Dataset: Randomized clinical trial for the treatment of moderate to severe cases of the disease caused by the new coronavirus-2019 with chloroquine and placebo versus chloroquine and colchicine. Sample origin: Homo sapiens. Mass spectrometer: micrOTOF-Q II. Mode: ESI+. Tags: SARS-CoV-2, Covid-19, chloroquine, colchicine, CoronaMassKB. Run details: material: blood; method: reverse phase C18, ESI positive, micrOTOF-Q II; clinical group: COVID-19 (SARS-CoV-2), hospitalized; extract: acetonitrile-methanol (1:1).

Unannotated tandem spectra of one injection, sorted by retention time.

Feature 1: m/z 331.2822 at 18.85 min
<mzs>313.2641 314.2680 137.1701 272.8535 97.0995 306.8961 279.2500 109.1311 95.0739</mzs>
<intensities>1000 479 176 166 155 144 134 95 63</intensities>

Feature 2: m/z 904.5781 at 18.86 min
<mzs>629.5200 595.3192 306.9883 102.0831 284.9916 356.7713 628.6276 743.9812 592.9050 748.8483 286.9867 863.2050 627.5163 475.1643</mzs>
<intensities>1000 448 379 319 310 310 302 293 276 276 259 259 250 241</intensities>

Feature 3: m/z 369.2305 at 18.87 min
<mzs>323.8865 265.2556 324.9952 328.2325 130.9939 328.0675 309.8239 367.2179</mzs>
<intensities>1000 680 660 620 580 280 260 220</intensities>

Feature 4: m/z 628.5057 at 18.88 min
<mzs>415.2478 416.2518 301.1259 353.2726 302.2487 418.2376 611.4802 184.0795 491.3822 309.1740 342.3242 354.2580 581.2110 553.1457</mzs>
<intensities>1000 278 242 162 116 109 109 106 104 99 99 96 93 91</intensities>

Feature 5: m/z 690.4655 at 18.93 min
<mzs>690.4639 313.2630 342.0132 359.2376 479.2543 405.2069 481.2296 360.2260 357.7367 355.2687 365.1780 480.2453 478.2536 312.1606</mzs>
<intensities>1000 185 160 122 96 86 82 68 65 60 49 46 42 41</intensities>

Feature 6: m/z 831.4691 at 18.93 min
<mzs>718.4822 719.4666 717.4739 313.2596 720.4697 313.1754 643.4576 521.2065 780.4099 699.4655 796.4704 366.7413 264.9495 305.0024</mzs>
<intensities>1000 969 340 297 264 106 101 99 95 90 90 89 74 74</intensities>

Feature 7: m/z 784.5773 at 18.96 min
<mzs>784.5729 124.9945 184.0686 314.2897 452.1920 541.3568 454.2946 741.6616 507.3542 727.7131 398.0208 421.1627 583.2631 399.1580</mzs>
<intensities>1000 107 77 31 25 24 22 21 20 19 19 18 18 18</intensities>

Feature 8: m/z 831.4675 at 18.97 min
<mzs>719.4724 718.4784 720.4865 717.4714 313.2682 407.2052 721.4827 521.1915 799.3704 645.4777 408.1908 575.4890 548.5275 501.1617</mzs>
<intensities>1000 943 556 495 302 181 181 138 126 118 109 106 101 100</intensities>

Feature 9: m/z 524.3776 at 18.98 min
<mzs>313.2712 327.1878 479.2547 387.2074 461.2243 481.2330 483.2234 319.7845 389.2078 430.5180 522.3439 311.1581 447.2253 478.2291</mzs>
<intensities>1000 514 399 300 292 292 292 257 245 245 221 217 217 206</intensities>

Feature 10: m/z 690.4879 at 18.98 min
<mzs>342.0050 313.2689 380.7522 360.2469 331.2854 405.2157 359.2256 355.2652 124.9995 343.0108 314.2671 409.1976 356.2714 448.2198</mzs>
<intensities>1000 724 688 500 464 448 388 380 364 324 272 260 248 248</intensities>

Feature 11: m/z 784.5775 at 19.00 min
<mzs>784.5728 124.9933 184.0620 353.2744 352.2749 313.2634 364.3023 755.5388 98.9781 184.1250 749.2823 119.0763 366.1399 185.0735</mzs>
<intensities>1000 66 29 23 21 21 19 19 17 16 16 16 16 15</intensities>

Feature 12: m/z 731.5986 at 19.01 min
<mzs>731.5970 184.0732 98.9790 713.5791 125.0054 729.5913 439.7702 502.3081 714.5933 273.0657 611.4791 104.0994 264.2606 462.7605</mzs>
<intensities>1000 96 62 54 50 36 24 24 23 20 20 20 19 17</intensities>
